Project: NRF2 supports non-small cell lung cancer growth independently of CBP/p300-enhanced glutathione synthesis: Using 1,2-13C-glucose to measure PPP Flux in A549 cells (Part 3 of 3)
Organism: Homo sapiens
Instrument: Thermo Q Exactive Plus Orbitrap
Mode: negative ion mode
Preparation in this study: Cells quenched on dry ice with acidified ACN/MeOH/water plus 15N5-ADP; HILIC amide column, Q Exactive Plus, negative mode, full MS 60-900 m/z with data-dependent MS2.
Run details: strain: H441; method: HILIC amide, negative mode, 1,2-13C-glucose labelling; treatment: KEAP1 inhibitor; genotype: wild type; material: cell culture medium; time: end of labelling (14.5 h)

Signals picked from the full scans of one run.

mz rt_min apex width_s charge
217.020 1.70 3.5e5 16 -
172.021 1.70 2.1e5 6 -
179.046 1.70 7.6e5 16 1
130.991 1.71 9.8e5 9 -
127.000 1.71 8.9e5 10 -
216.027 1.71 9.5e4 3 -
265.148 1.71 8.6e4 19 -
88.011 1.71 6.6e5 15 -
279.160 1.71 2.9e5 8 1
118.021 1.71 1.7e5 8 -
146.907 1.71 1.3e5 3 -
248.948 1.71 1.2e5 15 -
101.023 1.71 9.0e5 5 -
125.042 1.71 1.3e5 34 -
132.037 1.72 8.1e5 12 -
86.032 1.72 2.4e5 16 -
150.048 1.72 4.4e5 16 -
190.883 1.72 1.4e5 37 -
281.983 1.72 9.2e4 57 -
156.088 1.72 7.3e4 5 -
192.066 1.73 6.0e5 8 -
90.026 1.73 2.5e5 15 -
249.002 1.73 9.9e4 5 -
176.038 1.73 9.4e4 7 -
248.944 1.74 1.2e5 2 -
248.998 1.74 9.6e4 8 -
113.023 1.75 1.8e5 16 -
89.020 1.75 1.1e5 10 -
222.058 1.75 7.7e4 9 -
248.850 1.75 3.1e5 2 -
72.016 1.76 1.4e5 16 -
193.069 1.76 9.4e4 8 -
228.204 1.76 7.4e4 10 -
94.979 1.76 1.3e6 6 -
257.054 1.76 7.2e5 11 -
249.099 1.76 5.4e5 11 -
230.034 1.76 3.2e5 12 -
142.974 1.76 1.7e5 24 -
248.994 1.76 1.5e5 12 -
562.874 1.76 1.1e5 5 -
96.975 1.76 7.8e4 4 -
119.016 1.77 1.1e6 8 -
118.022 1.77 1.7e5 8 -
288.909 1.77 7.0e4 5 -
225.052 1.78 1.6e5 10 -
211.097 1.78 9.3e4 5 -
369.097 1.78 7.3e4 23 -
122.024 1.78 7.3e4 6 -
89.023 1.79 4.5e5 16 -
232.031 1.79 1.3e5 11 -
127.000 1.79 1.0e6 2 -
290.063 1.79 7.2e4 6 -
127.000 1.81 1.1e6 2 -
143.990 1.82 1.3e5 10 -
249.006 1.82 9.4e4 3 -
135.970 1.82 1.0e6 3 -
168.066 1.82 9.6e4 16 -
156.990 1.82 9.8e5 117 -
255.196 1.82 7.1e4 14 -
383.881 1.83 4.7e5 36 -
262.989 1.83 8.3e4 5 -
178.050 1.84 2.3e5 7 -
261.134 1.84 1.2e5 7 -
159.102 1.84 1.1e5 7 -
248.846 1.84 5.3e5 8 -
249.096 1.84 2.5e5 2 -
146.908 1.84 1.8e5 2 -
262.091 1.85 1.3e5 10 -
86.023 1.86 1.3e5 29 -
223.019 1.86 1.5e5 30 -
119.016 1.87 1.0e6 1 -
89.014 1.87 2.6e5 3 -
239.201 1.87 7.4e4 4 -
242.043 1.87 4.4e5 22 1
85.028 1.88 1.9e5 18 -
174.104 1.88 8.7e4 7 -
135.970 1.89 1.1e6 7 -
147.029 1.89 1.5e5 6 -
117.927 1.89 1.3e6 3 1
179.037 1.89 7.8e5 8 -
249.100 1.89 5.2e5 11 -
99.044 1.89 1.5e5 4 -
392.846 1.89 1.5e5 28 -
201.905 1.89 1.0e5 3 -
115.920 1.89 8.6e4 11 -
119.016 1.90 1.1e6 3 -
158.938 1.90 1.0e6 6 -
196.902 1.90 1.1e5 2 -
140.985 1.90 3.8e5 66 -
135.894 1.90 1.6e5 3 -
337.236 1.90 9.7e4 7 -
132.899 1.90 8.7e4 2 -
114.933 1.90 5.1e5 6 -
136.891 1.90 4.1e5 4 -
272.883 1.90 4.1e5 7 -
118.926 1.90 3.0e5 7 -
100.932 1.90 2.3e5 5 -
117.927 1.91 1.2e6 4 -
127.000 1.91 1.0e6 10 1
248.843 1.91 4.1e5 2 -
161.913 1.91 2.8e5 5 -
99.924 1.91 1.3e5 3 -
162.939 1.91 9.0e4 2 -
266.078 1.91 7.8e4 13 -
95.980 1.91 1.0e5 1 -
200.999 1.91 9.8e4 9 -
248.849 1.92 3.6e5 2 -
273.883 1.92 1.0e5 5 -
137.023 1.93 9.1e4 6 -
179.037 1.94 6.9e5 2 -
239.138 1.94 1.0e5 4 -
390.847 1.94 1.3e5 15 -
298.156 1.94 1.2e5 4 -
158.081 1.94 8.8e4 9 -
131.060 1.94 7.8e4 5 -
92.024 1.95 1.4e5 20 -
120.015 1.95 9.0e4 4 -
156.000 1.95 3.2e5 58 -
238.135 1.95 3.1e5 4 -
124.000 1.95 1.9e5 10 -
379.252 1.95 9.0e4 5 -
125.899 1.95 7.1e4 2 -
61.019 1.96 1.5e5 5 -
117.055 1.97 2.4e5 8 -
256.961 1.97 1.1e5 6 -
171.873 1.98 1.1e5 15 -
141.091 1.98 7.8e4 10 -
351.221 1.98 1.2e5 15 -
143.020 1.98 8.0e4 8 -
146.907 2.00 1.6e5 4 -
135.970 2.00 9.9e5 4 1
127.000 2.00 9.9e5 2 -
258.046 2.00 3.9e5 17 -
237.950 2.01 8.0e4 3 -
292.946 2.01 7.7e4 17 -
285.271 2.02 8.5e4 2 -
287.984 2.02 8.2e4 4 -
249.103 2.02 4.1e5 2 -
288.909 2.03 8.5e4 7 -
167.877 2.03 3.1e5 37 -
169.874 2.03 1.1e5 2 -
268.094 2.03 7.6e4 19 -
249.097 2.04 4.0e5 2 -
169.877 2.04 2.7e5 37 -
237.953 2.04 7.5e4 2 -
213.879 2.04 1.5e5 2 -
255.822 2.04 1.1e5 1 -
200.129 2.04 1.1e5 2 -
257.819 2.04 1.0e5 1 -
362.980 2.04 8.2e4 4 -
208.072 2.04 7.6e4 19 -
215.014 2.05 6.2e5 17 -
236.953 2.05 5.8e5 2 -
122.975 2.05 2.6e5 4 -
60.019 2.05 2.0e5 2 -
187.046 2.05 1.7e5 2 -
166.017 2.05 1.5e5 7 -
248.994 2.05 1.5e5 25 -
186.077 2.05 1.1e5 3 -
248.948 2.05 9.9e4 10 -
357.078 2.05 8.4e4 4 -
201.017 2.05 8.3e4 3 -
489.198 2.05 7.2e4 2 -
309.171 2.05 7.1e4 2 -
165.066 2.05 7.0e4 7 -
132.899 2.05 1.1e6 2 -
195.905 2.05 8.3e5 2 -
310.036 2.05 8.0e5 2 1
119.946 2.05 6.8e5 3 -
431.229 2.05 4.0e5 2 1
176.038 2.05 3.4e5 4 -
271.041 2.05 2.9e5 4 -
121.943 2.05 2.4e5 3 -
228.028 2.05 2.2e5 5 -
230.035 2.05 2.1e5 2 -
129.990 2.05 1.2e5 5 -
144.040 2.05 1.0e5 3 -
227.092 2.05 8.1e4 7 -
239.060 2.05 7.8e4 3 -
189.861 2.05 7.5e4 1 -
344.075 2.05 7.4e4 3 -
135.970 2.06 1.2e6 7 -
170.832 2.06 2.2e5 6 -
150.889 2.06 1.6e5 5 -
186.924 2.06 1.4e5 2 -
277.978 2.06 9.9e4 3 -
302.064 2.06 7.8e4 4 -
111.030 2.06 7.1e4 2 -
173.003 2.06 9.4e5 12 -
153.868 2.06 3.3e5 3 -
116.971 2.06 3.2e5 3 -
301.052 2.06 2.9e5 3 -
342.078 2.06 1.9e5 3 -
168.835 2.06 1.8e5 3 -
316.890 2.06 1.8e5 2 -
166.834 2.06 1.1e5 3 -
159.844 2.06 1.1e5 4 -
242.103 2.06 1.0e5 4 -
249.002 2.06 9.2e4 6 -
442.142 2.06 8.3e4 3 -
